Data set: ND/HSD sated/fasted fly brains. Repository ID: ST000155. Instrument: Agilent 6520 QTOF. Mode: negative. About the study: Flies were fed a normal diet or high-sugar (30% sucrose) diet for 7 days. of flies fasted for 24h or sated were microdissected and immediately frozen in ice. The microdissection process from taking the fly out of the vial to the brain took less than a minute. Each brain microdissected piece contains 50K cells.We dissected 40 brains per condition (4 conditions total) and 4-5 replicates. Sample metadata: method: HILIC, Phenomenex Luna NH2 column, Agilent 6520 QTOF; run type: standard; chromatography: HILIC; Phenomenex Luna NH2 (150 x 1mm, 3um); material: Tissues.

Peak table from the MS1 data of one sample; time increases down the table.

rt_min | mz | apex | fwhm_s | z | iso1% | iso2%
17.55 | 550.761 | 9.1e2 | 6 | - | - | -
17.57 | 289.909 | 9.0e2 | 16 | - | - | -
17.60 | 235.185 | 5.5e2 | 13 | - | - | -
17.62 | 212.919 | 5.9e2 | 6 | - | - | -
17.62 | 263.036 | 5.8e2 | 10 | - | - | -
17.63 | 235.181 | 5.9e2 | 29 | - | - | -
17.67 | 270.885 | 1.2e3 | 5 | - | - | -
17.67 | 353.856 | 1.1e3 | 47 | - | - | -
17.67 | 337.900 | 1.1e3 | 9 | - | - | -
17.67 | 540.048 | 5.6e2 | 14 | - | - | -
17.68 | 195.037 | 8.0e2 | 8 | - | - | -
17.68 | 491.800 | 7.1e2 | 34 | - | - | -
17.68 | 968.011 | 5.3e2 | 7 | - | - | -
17.70 | 120.038 | 1.0e3 | 8 | - | - | -
17.70 | 270.931 | 7.8e2 | 20 | - | - | -
17.70 | 209.068 | 5.3e2 | 12 | - | - | -
17.72 | 272.887 | 7.3e2 | 8 | - | - | -
17.72 | 327.015 | 6.8e2 | 37 | - | - | -
17.72 | 285.049 | 5.9e2 | 14 | - | - | -
17.73 | 338.899 | 7.2e2 | 9 | - | - | -
17.73 | 368.883 | 6.2e2 | 5 | - | - | -
17.75 | 208.066 | 9.1e2 | 6 | - | - | -
17.75 | 397.862 | 6.9e2 | 19 | - | - | -
17.75 | 235.922 | 6.8e2 | 24 | - | - | -
17.75 | 424.855 | 5.6e2 | 25 | - | - | -
17.77 | 152.931 | 1.3e3 | 98 | - | - | -
17.77 | 283.264 | 1.1e3 | 37 | - | - | -
17.77 | 176.044 | 9.2e2 | 8 | - | - | -
17.77 | 475.840 | 5.8e2 | 29 | - | - | -
17.78 | 270.889 | 1.4e3 | 18 | - | - | -
17.78 | 141.014 | 6.0e2 | 10 | - | - | -
17.78 | 177.037 | 5.2e2 | 11 | - | - | -
17.82 | 414.821 | 7.1e2 | 8 | - | - | -
17.83 | 165.025 | 9.1e2 | 29 | - | - | -
17.83 | 233.059 | 8.6e2 | 17 | - | - | -
17.83 | 138.937 | 8.4e2 | 82 | - | - | -
17.83 | 168.964 | 5.6e2 | 7 | - | - | -
17.85 | 177.041 | 7.8e2 | 6 | - | - | -
17.85 | 276.878 | 7.1e2 | 32 | - | - | -
17.85 | 443.863 | 6.4e2 | 12 | - | - | -
17.88 | 194.934 | 1.1e3 | 11 | - | - | -
17.88 | 212.915 | 6.8e2 | 19 | - | - | -
17.88 | 259.922 | 5.9e2 | 54 | - | - | -
17.90 | 456.834 | 6.3e2 | 15 | - | - | -
17.92 | 551.769 | 5.2e2 | 10 | - | - | -
17.92 | 132.996 | 5.1e2 | 15 | - | - | -
17.92 | 195.040 | 5.0e2 | 7 | - | - | -
17.95 | 313.923 | 6.9e2 | 31 | - | - | -
17.97 | 397.867 | 1.1e3 | 10 | - | - | -
17.97 | 212.922 | 6.2e2 | 7 | - | - | -
17.98 | 958.971 | 5.5e2 | 27 | - | - | -
18.00 | 235.924 | 6.8e2 | 33 | - | - | -
18.02 | 192.903 | 1.2e3 | 51 | - | - | -
18.02 | 491.803 | 6.3e2 | 14 | - | - | -
18.02 | 402.994 | 5.5e2 | 19 | - | - | -
18.03 | 270.886 | 1.1e3 | 6 | - | - | -
18.03 | 137.937 | 8.6e2 | 71 | - | - | -
18.03 | 312.984 | 8.6e2 | 39 | - | - | -
18.03 | 807.993 | 7.3e2 | 16 | - | - | -
18.03 | 283.267 | 6.8e2 | 9 | - | - | -
18.07 | 354.855 | 1.1e3 | 129 | - | - | -
18.07 | 476.845 | 5.2e2 | 8 | - | - | -
18.07 | 227.200 | 5.2e2 | 13 | - | - | -
18.08 | 444.863 | 1.1e3 | 71 | - | - | -
18.10 | 397.863 | 1.2e3 | 22 | - | - | -
18.10 | 257.924 | 7.7e2 | 25 | - | - | -
18.10 | 174.058 | 7.0e2 | 61 | - | - | -
18.12 | 368.880 | 6.2e2 | 9 | - | - | -
18.13 | 233.060 | 9.2e2 | 13 | - | - | -
18.13 | 155.062 | 6.8e2 | 37 | - | - | -
18.13 | 552.802 | 5.7e2 | 10 | - | - | -
18.15 | 208.069 | 9.1e2 | 25 | - | - | -
18.15 | 367.884 | 7.2e2 | 39 | - | - | -
18.17 | 120.037 | 6.6e2 | 17 | - | - | -
18.18 | 491.801 | 7.5e2 | 9 | - | - | -
18.18 | 260.918 | 6.7e2 | 21 | - | - | -
18.18 | 285.049 | 5.5e2 | 24 | - | - | -
18.20 | 550.768 | 1.0e3 | 89 | 1 | 41 | -
18.20 | 444.866 | 9.5e2 | 18 | - | - | -
18.22 | 443.864 | 6.3e2 | 23 | - | - | -
18.23 | 116.928 | 5.3e2 | 45 | - | - | -
18.25 | 346.879 | 1.3e3 | 50 | - | - | -
18.25 | 249.029 | 8.5e2 | 8 | - | - | -
18.25 | 535.809 | 5.8e2 | 29 | - | - | -
18.27 | 431.834 | 8.8e2 | 62 | - | - | -
18.27 | 339.034 | 6.0e2 | 29 | - | - | -
18.28 | 492.797 | 7.2e2 | 68 | - | - | -
18.28 | 367.888 | 6.3e2 | 7 | - | - | -
18.30 | 956.975 | 1.4e3 | 100 | - | - | -
18.30 | 194.935 | 8.9e2 | 12 | - | - | -
18.30 | 211.931 | 5.8e2 | 10 | - | - | -
18.33 | 325.016 | 9.3e2 | 19 | - | - | -
18.33 | 552.803 | 5.7e2 | 14 | - | - | -
18.33 | 120.040 | 5.4e2 | 10 | - | - | -
18.35 | 414.870 | 9.8e2 | 15 | - | - | -
18.35 | 325.020 | 9.5e2 | 9 | - | - | -
18.35 | 272.885 | 8.1e2 | 24 | - | - | -
18.37 | 270.888 | 1.2e3 | 8 | - | - | -
18.37 | 1034.991 | 9.3e2 | 50 | - | - | -
18.37 | 807.988 | 7.2e2 | 24 | - | - | -
